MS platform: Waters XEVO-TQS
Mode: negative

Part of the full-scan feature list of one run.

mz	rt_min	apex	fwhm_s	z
420.727	11.44	2.0e6	71	-
421.432	11.48	2.6e6	37	-
420.599	11.48	2.5e6	37	-
632.348	11.48	1.9e6	18	-
269.138	11.53	2.8e6	11	-
293.017	11.53	2.5e6	76	-
221.060	11.53	2.5e6	58	-
268.946	11.53	2.1e6	24	-
296.730	11.53	1.9e6	50	-
241.098	11.53	1.7e6	34	-
631.964	11.53	1.6e6	11	-
267.154	11.57	2.4e6	50	-
140.521	11.57	2.1e6	42	-
241.162	11.57	2.0e6	61	-
452.606	11.57	1.7e6	29	-
199.101	11.57	1.7e6	37	-
198.781	11.57	1.6e6	26	-
420.663	11.61	3.9e6	16	-
338.981	11.61	3.4e6	182	-
180.279	11.61	2.4e6	132	-
292.889	11.61	2.4e6	21	-
198.589	11.61	2.3e6	29	-
498.951	11.66	3.0e6	53	-
176.950	11.66	2.1e6	37	-
252.749	11.66	1.9e6	18	-
116.897	11.66	1.6e6	45	-
136.104	11.70	3.6e6	140	-
58.442	11.70	3.4e6	119	-
421.368	11.70	3.2e6	84	-
282.582	11.70	2.8e6	145	-
421.111	11.70	2.7e6	45	-
396.786	11.70	2.0e6	42	-
266.961	11.70	1.7e6	21	-
396.850	11.70	1.5e6	37	-
221.188	11.74	3.1e6	32	-
198.845	11.74	2.7e6	55	-
498.439	11.74	2.6e6	69	-
339.429	11.74	2.6e6	42	-
252.941	11.74	2.3e6	26	-
325.473	11.74	2.0e6	26	-
453.054	11.74	1.7e6	16	-
115.168	11.74	1.5e6	18	-
255.886	11.79	5.7e6	24	-
421.047	11.79	5.0e6	34	-
178.422	11.79	3.6e6	198	-
283.734	11.79	3.5e6	119	-
135.655	11.79	3.4e6	111	-
324.577	11.79	2.8e6	40	-
293.145	11.79	2.6e6	90	-
398.963	11.79	2.4e6	29	-
136.232	11.79	2.0e6	69	-
284.566	11.79	1.8e6	24	-
204.927	11.79	1.6e6	32	-
76.945	11.83	8.1e6	100	-
76.753	11.83	8.1e6	63	-
76.561	11.83	7.2e6	50	-
310.621	11.83	4.0e6	132	-
325.345	11.83	3.7e6	37	-
498.759	11.83	3.5e6	26	-
157.295	11.83	3.5e6	55	-
324.769	11.83	2.9e6	211	-
135.527	11.83	2.8e6	18	-
311.454	11.83	2.5e6	45	-
452.286	11.83	2.2e6	16	-
632.156	11.83	2.2e6	58	-
632.540	11.83	2.1e6	34	-
399.155	11.83	2.0e6	126	-
308.637	11.83	2.0e6	21	-
452.414	11.83	1.8e6	18	-
266.897	11.83	1.8e6	16	-
94.552	11.88	9.1e6	87	-
77.201	11.88	6.1e6	37	-
118.561	11.88	3.7e6	113	-
311.133	11.88	3.6e6	134	-
420.855	11.88	3.6e6	100	-
311.262	11.88	3.5e6	134	-
179.511	11.88	3.4e6	50	-
479.811	11.88	2.3e6	95	-
253.005	11.88	2.3e6	29	-
280.917	11.88	2.2e6	24	-
281.173	11.88	2.1e6	34	-
293.081	11.88	2.0e6	32	-
425.016	11.88	1.9e6	29	-
117.153	11.88	1.5e6	24	-
94.744	11.92	1.1e7	87	-
94.616	11.92	9.0e6	97	-
119.009	11.92	6.4e6	108	-
118.817	11.92	5.2e6	124	-
450.814	11.92	4.1e6	111	-
265.105	11.92	3.8e6	134	-
256.142	11.92	3.3e6	129	-
283.990	11.92	3.1e6	184	-
199.165	11.92	2.9e6	26	-
156.527	11.92	2.9e6	200	-
338.789	11.92	2.3e6	47	-
197.308	11.92	2.3e6	18	-
172.340	11.92	2.3e6	34	-
284.374	11.92	2.3e6	40	-
226.950	11.92	1.9e6	34	-
252.877	11.92	1.9e6	18	-
